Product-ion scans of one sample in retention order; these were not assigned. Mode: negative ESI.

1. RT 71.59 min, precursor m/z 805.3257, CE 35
289.118:5, 654.370:4,
675.362:33, 679.346:4,
721.187:17, 729.434:5,
758.571:21, 759.182:100,
760.513:4, 786.697:5

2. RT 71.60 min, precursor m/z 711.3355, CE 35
305.155:4, 397.205:100,
398.314:17, 415.255:30,
675.239:23, 676.304:7,
693.479:4

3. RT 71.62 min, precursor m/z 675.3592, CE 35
253.091:6, 254.145:9,
287.109:8, 306.347:7,
323.283:8, 397.262:56,
398.190:86, 399.244:100,
415.291:25, 416.333:40,
417.251:36

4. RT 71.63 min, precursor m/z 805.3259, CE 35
561.438:5, 675.307:56,
721.196:44, 729.139:4,
733.982:4, 742.464:9,
758.056:15, 758.662:40,
759.297:100

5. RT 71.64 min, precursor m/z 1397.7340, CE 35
1234.902:100, 1379.753:79

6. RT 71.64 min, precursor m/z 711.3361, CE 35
277.226:5, 305.243:7,
361.137:5, 397.215:100,
398.208:23, 399.334:5,
415.344:32, 431.658:5,
453.128:7, 537.369:10,
593.379:5, 613.152:6,
617.292:5, 666.891:4,
675.212:38, 676.152:14,
676.910:15

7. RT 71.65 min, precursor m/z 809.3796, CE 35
284.914:95, 425.409:24,
429.320:31, 442.954:18,
465.250:40, 478.500:22,
481.499:17, 515.382:19,
531.312:16, 559.191:22,
585.655:21, 619.792:22,
647.364:13, 674.618:41,
677.565:69, 705.232:27,
748.143:19, 763.314:100,
781.048:30, 788.206:28,
790.614:35, 791.520:74

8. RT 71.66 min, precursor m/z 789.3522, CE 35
398.138:11, 402.362:10,
476.725:4, 509.219:5,
558.695:11, 717.235:13,
743.136:100, 744.023:8,
745.231:6, 771.304:22

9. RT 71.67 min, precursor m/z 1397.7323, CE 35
1073.929:9, 1171.264:29,
1379.994:100

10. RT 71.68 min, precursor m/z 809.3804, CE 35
287.239:10, 329.099:13,
397.068:9, 455.426:10,
479.421:12, 499.513:23,
513.123:14, 531.220:8,
549.165:8, 563.554:18,
586.956:8, 616.638:14,
635.432:17, 679.521:11,
686.647:8, 732.367:20,
745.019:16, 747.611:10,
765.309:17, 777.007:10,
777.846:22, 791.467:100

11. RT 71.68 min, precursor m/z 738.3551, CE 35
401.368:23, 402.442:52,
403.299:64, 408.779:31,
417.456:20, 464.250:23,
481.913:17, 553.474:27,
563.443:16, 584.462:18,
594.404:16, 603.373:39,
631.062:24, 677.133:26,
679.395:24, 693.157:53,
694.873:37, 695.512:27,
698.595:13, 701.392:38,
703.630:18, 721.153:100

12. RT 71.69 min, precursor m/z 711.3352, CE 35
235.085:6, 287.297:4,
361.147:5, 397.266:100,
398.235:14, 399.177:4,
415.308:43, 416.252:5,
675.139:27, 676.265:11,
677.398:6, 695.522:5

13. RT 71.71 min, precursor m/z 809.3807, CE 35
450.290:100, 480.650:51,
496.169:46, 516.362:38,
531.438:25, 555.576:38,
563.794:25, 590.584:47,
623.533:27, 626.052:31,
637.506:38, 646.816:81,
651.039:33, 661.515:32,
669.173:50, 715.642:26,
722.965:57, 762.620:98,
765.057:78, 776.989:53,
778.323:80, 790.400:37

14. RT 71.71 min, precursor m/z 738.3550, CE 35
282.081:13, 282.990:17,
387.255:85, 402.369:39,
421.305:100, 445.282:21,
520.094:57, 522.807:28,
545.057:16, 560.644:12,
597.833:15, 631.159:52,
639.815:13, 641.674:13,
649.345:12, 651.029:22,
656.783:27, 674.797:11,
692.970:90, 695.414:85,
696.198:15, 697.337:39

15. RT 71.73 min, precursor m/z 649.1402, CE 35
273.154:8, 366.290:16,
405.285:20, 415.137:13,
447.412:6, 456.436:10,
469.129:10, 485.857:7,
491.275:6, 499.458:23,
506.461:8, 523.279:7,
528.621:14, 551.797:7,
552.581:18, 560.060:6,
562.618:12, 563.246:11,
592.600:10, 603.352:33,
605.380:100, 630.067:23

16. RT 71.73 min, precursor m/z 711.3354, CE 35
234.912:5, 277.207:7,
305.082:6, 397.201:100,
398.260:34, 415.324:38,
435.274:5, 537.167:4,
574.281:5, 675.078:21,
676.196:20

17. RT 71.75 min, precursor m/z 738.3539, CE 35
274.192:36, 393.249:38,
402.313:100, 403.373:35,
471.670:31, 527.425:16,
545.301:15, 548.468:23,
551.376:25, 555.480:40,
589.603:15, 593.508:39,
595.297:17, 607.434:23,
624.707:14, 641.887:60,
644.208:31, 683.295:15,
693.091:30, 695.441:31,
703.390:43, 721.569:56

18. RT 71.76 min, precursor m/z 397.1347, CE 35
130.941:14, 142.890:17,
160.945:23, 179.151:11,
187.152:9, 235.070:100,
245.106:17, 253.103:14,
255.112:12, 263.155:8,
277.048:43, 286.170:9,
287.043:18, 305.233:27,
322.930:13, 349.430:9,
351.086:12, 352.326:8,
353.422:8, 361.287:21,
378.304:16, 379.270:32

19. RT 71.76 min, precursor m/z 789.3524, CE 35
289.329:18, 293.317:9,
343.285:24, 397.444:10,
489.168:14, 569.903:6,
583.568:6, 632.557:11,
660.361:6, 669.770:6,
673.116:10, 683.588:8,
685.458:23, 696.985:9,
699.547:25, 717.106:7,
743.391:100, 745.087:6,
745.810:7, 754.101:7,
757.337:11, 773.413:12

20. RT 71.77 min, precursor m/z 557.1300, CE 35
513.213:100

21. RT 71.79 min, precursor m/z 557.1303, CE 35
513.217:100

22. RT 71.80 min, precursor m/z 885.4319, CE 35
285.141:32, 291.234:49,
495.547:14, 527.384:14,
554.284:24, 555.275:31,
611.067:35, 630.106:66,
647.571:100, 657.478:12,
665.559:11, 743.779:60,
757.320:41, 787.755:33,
799.009:12, 805.289:36,
807.301:62, 809.707:45,
821.019:42, 838.965:57,
853.548:19, 867.053:55

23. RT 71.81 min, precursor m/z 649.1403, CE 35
252.287:6, 337.342:7,
343.199:4, 365.400:4,
397.080:5, 415.368:4,
436.383:7, 461.692:5,
535.449:6, 558.273:8,
569.212:9, 578.389:12,
589.000:11, 590.587:17,
603.005:9, 604.381:16,
606.346:100, 613.443:8,
618.346:7, 632.236:9,
645.171:10

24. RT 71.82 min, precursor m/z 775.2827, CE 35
465.322:4, 511.329:8,
728.355:11, 729.475:100,
730.362:5, 731.604:12,
737.119:5, 743.664:7,
746.867:6

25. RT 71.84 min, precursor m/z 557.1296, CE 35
472.815:5, 513.219:100,
538.795:6

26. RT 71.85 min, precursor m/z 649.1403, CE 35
397.188:9, 427.498:9,
450.096:7, 557.356:5,
581.268:5, 589.220:4,
604.533:16, 606.160:100,
614.033:7, 619.178:7,
622.503:7, 631.716:23,
636.242:5

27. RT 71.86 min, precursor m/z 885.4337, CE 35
526.471:28, 527.475:29,
533.558:12, 541.166:94,
555.103:41, 707.311:16,
764.234:11, 765.150:42,
795.176:100, 824.289:7,
841.643:42, 856.892:17,
860.547:33, 863.124:34,
866.480:8, 867.103:68,
867.837:24, 870.770:30

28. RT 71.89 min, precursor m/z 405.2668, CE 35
341.347:23, 358.745:15,
359.348:100, 387.405:12

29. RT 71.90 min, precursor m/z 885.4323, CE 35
426.344:19, 473.735:35,
527.392:27, 556.324:11,
565.535:7, 567.082:37,
574.123:8, 711.945:44,
713.581:7, 753.515:44,
801.246:13, 823.744:100,
829.240:22, 830.449:24,
839.673:6, 841.666:57,
848.680:77, 866.479:90,
867.241:56, 878.837:81

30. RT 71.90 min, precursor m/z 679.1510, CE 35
633.486:6, 635.225:100

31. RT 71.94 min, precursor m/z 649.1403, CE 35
399.388:7, 473.549:7,
548.335:5, 565.286:8,
565.925:6, 575.130:10,
576.471:12, 590.478:20,
604.358:6, 606.315:100,
613.811:14, 631.399:13

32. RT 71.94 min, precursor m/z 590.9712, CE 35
198.881:11, 293.065:7,
337.189:8, 399.106:7,
477.368:6, 481.114:100,
484.548:5, 495.454:8,
508.976:28, 529.269:10,
530.246:5, 532.339:4,
544.435:10, 545.500:19,
552.027:7, 554.448:4,
572.743:73

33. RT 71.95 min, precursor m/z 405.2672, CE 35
341.320:32, 359.321:100,
387.144:9

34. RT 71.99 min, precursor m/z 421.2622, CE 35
152.821:5, 185.152:7,
243.171:10, 259.133:7,
283.345:32, 305.340:10,
309.183:9, 310.267:10,
325.334:72, 325.954:11,
329.213:30, 331.651:7,
333.216:7, 337.061:11,
339.321:29, 341.289:23,
356.808:31, 362.352:22,
374.946:76, 377.003:26,
385.465:9, 403.366:100

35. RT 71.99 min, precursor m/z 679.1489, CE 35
635.299:100

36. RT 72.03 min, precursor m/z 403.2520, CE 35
184.977:26, 217.120:46,
257.139:4, 299.175:13,
327.171:11, 329.116:7,
339.286:19, 357.097:20,
359.209:8, 371.185:100,
385.256:9

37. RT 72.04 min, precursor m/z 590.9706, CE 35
216.994:5, 252.855:7,
443.194:17, 481.119:100,
487.170:5, 489.103:7,
509.009:10, 510.384:6,
522.324:8, 529.227:6,
530.043:5, 544.994:24,
554.405:8, 563.452:6,
572.817:48

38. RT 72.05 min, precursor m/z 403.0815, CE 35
185.057:26, 217.016:40,
256.987:10, 299.184:12,
327.216:15, 329.076:11,
330.179:5, 357.068:11,
359.242:9, 371.142:100

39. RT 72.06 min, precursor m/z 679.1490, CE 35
633.150:5, 635.204:100,
646.901:6

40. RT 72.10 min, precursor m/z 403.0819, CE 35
184.982:27, 187.023:5,
217.121:42, 257.170:10,
299.195:11, 327.115:9,
329.088:12, 339.346:6,
371.180:100

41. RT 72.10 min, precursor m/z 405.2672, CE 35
331.069:9, 341.336:42,
358.750:9, 359.357:100,
373.275:27, 387.324:8,
390.482:4

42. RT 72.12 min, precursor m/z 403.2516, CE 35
185.072:28, 217.057:44,
257.068:4, 299.117:14,
327.214:12, 329.132:11,
339.372:6, 357.222:8,
359.180:7, 371.152:100

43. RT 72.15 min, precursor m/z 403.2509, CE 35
185.066:21, 187.059:5,
217.042:44, 257.139:8,
299.142:12, 327.211:12,
329.133:9, 339.295:5,
357.194:9, 359.155:7,
371.149:100

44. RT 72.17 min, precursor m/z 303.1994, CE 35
285.279:100

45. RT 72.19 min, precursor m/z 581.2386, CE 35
493.451:31, 537.363:100

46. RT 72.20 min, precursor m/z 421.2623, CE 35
185.044:5, 199.171:4,
218.937:5, 269.334:10,
272.030:6, 273.127:10,
321.261:9, 325.295:12,
339.371:24, 345.138:11,
349.361:6, 357.377:100,
375.263:22, 377.190:17,
378.085:6, 379.003:5,
403.126:36

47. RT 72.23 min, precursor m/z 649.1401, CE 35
603.276:4, 605.306:100,
630.436:5

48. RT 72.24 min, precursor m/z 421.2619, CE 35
243.219:7, 289.261:6,
321.245:4, 323.300:7,
325.335:49, 330.795:5,
332.689:8, 339.347:48,
343.348:9, 350.045:10,
353.223:7, 357.420:100,
359.295:5, 371.311:7,
374.396:8, 375.060:63,
377.160:23, 385.352:15,
392.190:6, 406.144:17

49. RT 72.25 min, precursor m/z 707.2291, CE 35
211.255:8, 307.117:4,
375.128:14, 450.391:4,
451.324:6, 471.283:100,
495.290:17, 513.079:6,
539.056:90, 539.698:5,
544.463:4, 588.472:7,
660.413:5, 661.774:10,
662.523:7, 663.283:14,
671.375:10

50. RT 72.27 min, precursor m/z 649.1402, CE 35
217.164:7, 464.380:5,
547.528:4, 602.907:4,
605.303:100, 631.227:10

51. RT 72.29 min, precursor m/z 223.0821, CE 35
163.094:100, 181.091:5,
205.067:8

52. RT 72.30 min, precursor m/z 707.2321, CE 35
307.198:6, 331.129:7,
375.180:9, 441.032:5,
453.246:6, 471.218:79,
495.188:39, 513.382:12,
539.149:100, 551.277:4,
607.079:7, 639.624:5,
661.518:6, 663.257:20,
665.467:4, 689.407:10

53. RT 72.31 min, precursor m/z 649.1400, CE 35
605.262:100, 613.478:6

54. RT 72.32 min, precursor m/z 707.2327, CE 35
374.897:9, 453.082:16,
471.211:63, 495.291:20,
513.200:12, 539.050:100,
590.951:5, 620.040:7,
642.887:4, 661.017:4,
663.130:18, 674.673:7,
688.316:7, 689.353:6

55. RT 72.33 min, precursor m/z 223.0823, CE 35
162.958:100, 179.164:5,
205.165:7

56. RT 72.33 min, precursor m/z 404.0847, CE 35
185.078:13, 186.049:15,
213.180:7, 217.095:24,
218.057:22, 300.244:6,
306.378:4, 328.181:10,
330.141:8, 339.345:6,
340.369:10, 344.312:7,
357.122:10, 358.196:9,
360.190:12, 371.104:24,
372.076:100, 385.427:13

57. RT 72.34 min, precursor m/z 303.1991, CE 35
285.237:100

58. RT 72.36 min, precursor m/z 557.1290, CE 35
471.263:9, 513.283:100,
539.421:4

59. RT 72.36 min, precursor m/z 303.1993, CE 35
285.212:100

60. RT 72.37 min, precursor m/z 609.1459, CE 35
231.138:21, 255.915:52,
269.172:80, 277.250:19,
301.249:33, 375.216:34,
399.162:27, 429.215:24,
439.245:44, 447.277:41,
448.005:64, 524.039:33,
529.332:24, 533.470:34,
542.286:22, 548.183:20,
563.190:99, 564.176:41,
565.454:18, 567.447:100,
590.278:25, 591.279:63

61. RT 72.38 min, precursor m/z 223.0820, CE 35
162.996:100

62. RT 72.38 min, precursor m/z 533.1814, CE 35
171.081:18, 190.774:20,
242.947:24, 244.020:19,
251.227:33, 253.275:39,
286.028:30, 338.975:20,
343.400:41, 365.330:100,
369.144:52, 373.430:27,
406.358:17, 407.307:17,
437.322:24, 442.449:43,
448.824:63, 473.322:25,
487.106:44, 498.231:38,
501.401:30, 515.330:79

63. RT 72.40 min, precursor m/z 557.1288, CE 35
469.247:6, 471.012:6,
513.127:100

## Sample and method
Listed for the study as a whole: Petroselinum crispum, blank sample
Acquired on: LTQ-FT (Thermo Fisher Scientific)
Sample: organism: Petroselinum crispum; treatment: cultivation shelf grown, 34S labeled; tissue: shoot; cultivar: Paramount
Project: LC-MS analysis of parsley
